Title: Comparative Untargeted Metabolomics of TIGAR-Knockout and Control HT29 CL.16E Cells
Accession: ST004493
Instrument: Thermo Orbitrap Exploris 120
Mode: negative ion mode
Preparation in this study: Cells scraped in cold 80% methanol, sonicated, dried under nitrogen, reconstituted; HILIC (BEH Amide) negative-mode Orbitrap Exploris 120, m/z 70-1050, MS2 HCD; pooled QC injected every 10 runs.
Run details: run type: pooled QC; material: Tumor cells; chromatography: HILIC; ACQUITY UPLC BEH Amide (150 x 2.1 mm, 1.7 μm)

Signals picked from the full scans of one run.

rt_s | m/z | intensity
49 | 120.0204 | 1.9e5
49 | 108.0316 | 1.6e5
49 | 73.0295 | 1.1e5
50 | 80.9651 | 8.6e5
50 | 87.0451 | 2.6e5
50 | 155.0714 | 2.0e5
50 | 140.9863 | 5.7e5
50 | 79.9573 | 5.4e5
50 | 95.9761 | 4.3e5
50 | 83.0138 | 9.5e4
50 | 159.0298 | 9.5e4
50 | 129.0194 | 8.6e5
51 | 80.9651 | 5.6e5
51 | 78.9668 | 1.8e5
51 | 116.9342 | 1.6e5
51 | 135.9386 | 1.4e5
52 | 134.0472 | 1.9e5
52 | 135.9395 | 1.7e5
52 | 85.0295 | 1.0e6
52 | 96.9624 | 6.2e5
52 | 136.0265 | 2.8e5
52 | 80.9651 | 5.8e5
53 | 139.0149 | 1.8e5
53 | 95.9857 | 1.5e5
53 | 112.0517 | 1.1e5
53 | 142.9172 | 1.0e6
53 | 87.0451 | 2.5e5
53 | 101.0244 | 1.3e5
53 | 73.0295 | 1.1e5
54 | 117.9287 | 2.5e5
54 | 151.9659 | 1.3e5
54 | 135.9709 | 5.0e5
54 | 121.0157 | 2.7e5
54 | 145.0506 | 1.3e5
54 | 118.9683 | 1.0e5
54 | 108.9965 | 8.8e4
54 | 135.0428 | 3.8e5
54 | 108.0316 | 1.5e5
54 | 75.0088 | 1.1e5
54 | 80.0117 | 9.1e4
55 | 98.0248 | 1.6e5
55 | 118.9183 | 1.0e5
55 | 84.0203 | 9.0e4
55 | 80.9651 | 6.3e5
55 | 95.9761 | 4.0e5
55 | 112.0153 | 3.8e5
55 | 112.9856 | 3.6e5
55 | 135.9477 | 3.4e5
55 | 94.9821 | 2.2e5
55 | 83.0502 | 8.7e4
56 | 111.9375 | 4.5e5
56 | 105.9604 | 1.1e5
56 | 93.0094 | 3.3e5
56 | 91.0301 | 3.1e5
56 | 144.9673 | 3.0e5
56 | 150.0196 | 8.6e4
56 | 121.0158 | 2.5e5
56 | 80.9200 | 1.2e5
56 | 87.0087 | 4.2e5
56 | 141.9377 | 3.0e5
56 | 91.0221 | 2.5e5
56 | 74.9908 | 1.4e5
57 | 79.9573 | 4.6e5
57 | 99.0087 | 2.9e5
57 | 135.9534 | 1.3e5
57 | 133.0505 | 1.2e5
57 | 111.9375 | 4.7e5
57 | 80.9651 | 6.8e5
57 | 145.0870 | 2.5e5
57 | 89.0244 | 1.7e5
57 | 154.9905 | 1.6e5
58 | 152.0353 | 8.8e5
58 | 112.0156 | 3.1e5
58 | 131.0714 | 2.8e5
58 | 159.1027 | 8.9e4
58 | 139.0230 | 7.8e5
58 | 85.0296 | 6.4e5
58 | 139.0764 | 4.3e5
58 | 135.9382 | 1.4e5
58 | 112.0040 | 1.2e5
58 | 95.9761 | 4.0e5
58 | 77.9696 | 2.6e5
58 | 96.9763 | 2.5e5
59 | 124.9715 | 2.5e5
59 | 93.9730 | 1.6e5
59 | 120.9839 | 1.1e5
59 | 126.9051 | 7.3e5
59 | 135.9518 | 1.7e5
59 | 95.9857 | 1.1e5
60 | 82.9609 | 8.5e4
60 | 85.0295 | 8.0e5
60 | 157.0506 | 5.3e5
61 | 111.9375 | 4.9e5
61 | 80.9168 | 9.0e5
61 | 131.0714 | 3.1e5
61 | 121.0158 | 2.6e5
61 | 134.0472 | 2.5e5
61 | 135.9497 | 2.2e5
61 | 73.0295 | 1.5e5
61 | 121.9718 | 1.3e5
61 | 100.9856 | 8.4e4
62 | 140.9863 | 5.9e5
62 | 112.0153 | 5.5e5
62 | 129.0557 | 4.9e5
62 | 152.0353 | 3.2e5
62 | 77.9696 | 3.1e5
62 | 143.0349 | 2.0e5
62 | 103.9989 | 1.5e5
62 | 144.0666 | 1.5e5
62 | 113.0356 | 1.0e5
62 | 127.0401 | 9.8e4
62 | 103.0401 | 9.0e4
62 | 95.9761 | 7.8e5
62 | 129.0193 | 7.5e5
62 | 95.9801 | 7.1e5
62 | 126.9050 | 6.7e5
62 | 88.0121 | 5.6e5
62 | 119.0349 | 4.6e5
62 | 143.0714 | 4.3e5
62 | 117.9287 | 3.6e5
62 | 151.0070 | 2.9e5
62 | 99.0452 | 1.5e5
62 | 86.0248 | 1.4e5
62 | 111.0313 | 1.3e5
62 | 112.0516 | 1.2e5
62 | 159.0662 | 1.1e5
62 | 97.0295 | 9.5e4
62 | 155.0098 | 8.8e4
62 | 125.0357 | 8.2e4
62 | 78.9189 | 6.5e5
62 | 111.9375 | 5.6e5
62 | 124.9914 | 4.5e5
62 | 141.9377 | 3.2e5
62 | 96.9774 | 3.2e5
62 | 112.9993 | 2.2e5
62 | 89.9654 | 1.9e5
62 | 96.9848 | 1.6e5
62 | 114.9341 | 1.5e5
62 | 94.9766 | 1.1e5
62 | 127.9483 | 9.1e4
63 | 135.0425 | 4.7e5
63 | 121.9802 | 4.6e5
63 | 98.0248 | 2.2e5
63 | 89.0244 | 2.1e5
63 | 134.9731 | 1.3e5
63 | 96.0091 | 1.1e5
63 | 114.0197 | 1.1e5
63 | 150.0116 | 1.0e5
63 | 129.0194 | 7.9e5
63 | 118.0160 | 2.4e5
63 | 118.0047 | 1.4e5
63 | 155.0270 | 1.3e5
63 | 145.0269 | 1.9e5
63 | 145.0870 | 1.2e5
63 | 106.0284 | 9.9e4
63 | 113.9351 | 9.3e4
64 | 89.9655 | 6.8e5
64 | 155.1077 | 3.3e5
64 | 135.0452 | 2.9e5
64 | 120.9731 | 4.8e5
64 | 109.0156 | 2.3e5
64 | 146.9874 | 1.0e5
64 | 93.0346 | 5.6e5
64 | 111.0201 | 3.9e5
64 | 81.9531 | 3.0e5
64 | 159.9685 | 2.1e5
64 | 100.0040 | 2.0e5
64 | 83.0251 | 1.1e5
64 | 80.9567 | 8.0e4
65 | 89.0428 | 3.3e5
65 | 78.9669 | 2.0e5
65 | 123.0185 | 9.8e4
65 | 121.0158 | 3.0e5
65 | 94.9842 | 1.3e5
66 | 96.0203 | 4.4e5
66 | 84.9906 | 1.8e5
66 | 119.0237 | 1.6e5
66 | 105.0710 | 1.6e5
66 | 133.0659 | 1.0e5
66 | 117.0208 | 2.3e5
66 | 144.0317 | 1.8e5
66 | 95.9801 | 5.9e5
66 | 77.9696 | 2.8e5
66 | 79.0176 | 1.5e5
66 | 134.0109 | 1.0e5
67 | 98.9491 | 2.1e5
67 | 138.9376 | 1.0e5
67 | 95.9802 | 5.7e5
67 | 83.9913 | 2.9e5
67 | 126.0019 | 1.9e5
67 | 80.9652 | 7.0e5
67 | 144.0455 | 4.0e5
67 | 80.9168 | 2.6e5
67 | 85.9996 | 2.0e5
67 | 117.0558 | 2.1e5
67 | 141.0921 | 1.3e5
67 | 112.0517 | 1.0e5
67 | 159.1025 | 8.4e4
68 | 143.1077 | 1.0e6
68 | 158.9117 | 4.2e5
68 | 138.9408 | 3.8e5
68 | 89.0428 | 3.2e5
68 | 152.0023 | 2.7e5
68 | 92.0254 | 1.6e5
68 | 94.9765 | 1.0e5
68 | 95.9802 | 6.6e5
68 | 113.0608 | 2.0e5
68 | 146.0247 | 1.8e5
68 | 147.0453 | 1.5e5
69 | 87.0087 | 9.7e5
69 | 80.9652 | 7.7e5
69 | 85.0296 | 6.6e5
69 | 135.0453 | 2.2e5
69 | 84.0203 | 1.1e5
69 | 94.9769 | 1.0e5
69 | 153.9816 | 8.7e5
69 | 95.9523 | 2.5e5
69 | 156.1030 | 8.3e4
70 | 96.9774 | 3.0e5
70 | 98.0247 | 1.7e5
70 | 125.0164 | 9.1e5
70 | 136.9484 | 7.6e5
70 | 91.0302 | 2.6e5
70 | 95.9857 | 1.4e5
70 | 119.0236 | 1.1e5
71 | 88.0040 | 2.4e5
71 | 79.9574 | 6.1e5
71 | 123.0564 | 1.5e5
71 | 106.0411 | 8.1e4
71 | 77.9696 | 2.6e5
71 | 80.9168 | 2.6e5
71 | 89.0244 | 1.9e5
71 | 97.0659 | 1.9e5
72 | 85.0295 | 4.2e5
72 | 96.9697 | 2.5e5
72 | 92.9280 | 1.5e5
72 | 103.0037 | 1.3e5
72 | 112.9551 | 1.0e5
72 | 134.0472 | 3.9e5
72 | 96.0203 | 3.1e5
72 | 126.9051 | 2.9e5
72 | 98.9668 | 1.7e5
72 | 124.9914 | 7.9e4
73 | 127.0134 | 5.9e5
73 | 95.9523 | 3.2e5
73 | 119.9470 | 9.2e4
73 | 98.0248 | 1.6e5
73 | 123.9021 | 2.7e5
73 | 78.9189 | 2.1e5
74 | 134.0473 | 4.3e5
74 | 149.9051 | 1.1e5
74 | 108.9964 | 8.0e4
74 | 87.0087 | 7.0e5
74 | 95.9761 | 4.7e5
74 | 117.9287 | 2.1e5
74 | 108.9020 | 2.0e5
74 | 119.9470 | 1.3e5
75 | 141.9377 | 3.0e5
75 | 74.9619 | 1.6e5
75 | 111.9375 | 4.6e5
75 | 98.9671 | 3.4e5
75 | 89.0428 | 2.4e5
75 | 72.9931 | 2.1e5
75 | 105.9894 | 1.4e5
75 | 111.0312 | 1.1e5
75 | 127.0134 | 6.9e5
75 | 135.0425 | 3.8e5
75 | 117.0208 | 1.6e5
75 | 119.9703 | 9.3e4
76 | 112.0155 | 3.7e5
76 | 149.0009 | 1.9e5
76 | 108.9020 | 2.9e5
76 | 123.9021 | 3.1e5
77 | 79.9573 | 9.3e5
77 | 96.0203 | 2.9e5
77 | 95.9801 | 2.6e5
77 | 95.9523 | 2.5e5
77 | 96.9221 | 2.1e5
77 | 109.0156 | 1.7e5
77 | 135.8950 | 1.7e5
77 | 135.9514 | 1.4e5
77 | 85.0295 | 1.6e5
77 | 84.9910 | 1.2e5
77 | 121.9803 | 9.6e4
77 | 121.9719 | 6.4e5
77 | 134.0473 | 5.3e5
77 | 135.0425 | 3.6e5
77 | 98.0248 | 1.3e5
77 | 74.9908 | 9.2e4
78 | 127.0134 | 6.3e5
78 | 98.9668 | 5.6e5
78 | 135.9478 | 3.0e5
78 | 135.9519 | 1.3e5
78 | 120.9755 | 1.2e5
78 | 85.0043 | 1.0e5
78 | 94.9822 | 8.9e4
78 | 132.9003 | 8.6e4
78 | 129.0921 | 2.8e5
78 | 121.0157 | 2.8e5
78 | 117.0208 | 1.8e5
78 | 91.0221 | 1.7e5
78 | 136.8917 | 4.9e5
79 | 116.9344 | 5.2e5
79 | 85.9998 | 2.3e5
79 | 149.9866 | 1.3e5
79 | 129.0921 | 6.6e5
79 | 96.0203 | 3.1e5
79 | 117.0208 | 1.7e5
79 | 108.9021 | 4.5e5
79 | 111.9375 | 4.2e5
79 | 96.9221 | 2.6e5
79 | 104.0128 | 9.9e4
80 | 92.0254 | 1.8e5
80 | 140.9863 | 5.8e5
80 | 135.0425 | 3.7e5
80 | 105.9894 | 1.3e5
80 | 98.0248 | 1.1e5
80 | 134.0473 | 7.3e5
80 | 98.9668 | 7.3e5
80 | 135.8949 | 1.8e5
80 | 78.9189 | 1.2e5
80 | 120.0205 | 9.9e4
81 | 127.0134 | 5.3e5
81 | 119.9471 | 1.7e5
81 | 109.0156 | 1.7e5
81 | 85.9996 | 2.7e5
81 | 98.9491 | 1.7e5
81 | 134.0473 | 7.2e5
81 | 111.9375 | 4.1e5
81 | 119.0171 | 2.8e5
81 | 158.8708 | 7.9e4
81 | 87.0087 | 7.3e5
81 | 136.8917 | 4.8e5
81 | 80.0016 | 2.3e5
81 | 111.0312 | 1.5e5
81 | 84.9911 | 1.1e5
82 | 135.0424 | 3.4e5
82 | 110.8990 | 5.0e5
82 | 112.0153 | 3.7e5
82 | 98.9668 | 7.9e5
82 | 115.0765 | 1.7e5
82 | 98.9491 | 1.4e5
83 | 98.0248 | 2.3e5
83 | 70.9461 | 1.1e5
83 | 117.0557 | 1.7e5
83 | 78.9590 | 1.3e5
83 | 72.9431 | 1.0e5
83 | 74.0247 | 9.5e4
84 | 101.0608 | 1.2e5
84 | 158.0822 | 9.9e4
84 | 110.8990 | 3.9e5
84 | 76.9700 | 2.9e5
84 | 70.9461 | 2.0e5
86 | 70.9461 | 2.1e5
86 | 72.9431 | 1.8e5
86 | 80.9652 | 1.3e5
86 | 93.0206 | 9.3e5
86 | 109.0156 | 1.4e5
86 | 109.9420 | 4.0e5
87 | 92.0254 | 1.3e5
87 | 93.0206 | 9.9e5
87 | 80.0016 | 2.1e5
87 | 139.0149 | 1.3e5
87 | 72.9931 | 1.7e5
87 | 124.9799 | 9.1e4
87 | 102.0097 | 8.0e4
88 | 121.0295 | 4.6e5
88 | 96.9221 | 6.1e5
88 | 109.9420 | 5.3e5
88 | 95.9761 | 1.6e5
88 | 140.9863 | 1.0e6
88 | 108.9020 | 7.4e5
88 | 110.8990 | 4.7e5
88 | 111.9376 | 1.9e5
88 | 92.0254 | 1.3e5
88 | 96.9763 | 8.2e4
89 | 134.0472 | 7.5e5
89 | 124.9799 | 1.1e5
89 | 135.9709 | 1.5e5
89 | 126.0197 | 1.1e5
89 | 80.9652 | 1.7e5
89 | 92.0254 | 1.5e5
89 | 79.0176 | 9.7e4
90 | 79.9573 | 7.1e5
90 | 110.8990 | 5.0e5
90 | 123.9021 | 2.1e5
90 | 121.9917 | 1.4e5
90 | 111.0200 | 9.3e4
90 | 112.8959 | 9.3e4
90 | 98.9668 | 7.6e5
90 | 95.9761 | 2.1e5
90 | 80.0016 | 1.9e5
90 | 112.9993 | 1.3e5
90 | 104.0128 | 8.1e4
90 | 93.0207 | 9.7e5
90 | 109.9420 | 6.3e5
90 | 98.9490 | 1.3e5
90 | 122.9804 | 1.2e5
90 | 122.9816 | 1.0e5
91 | 121.0156 | 2.7e5
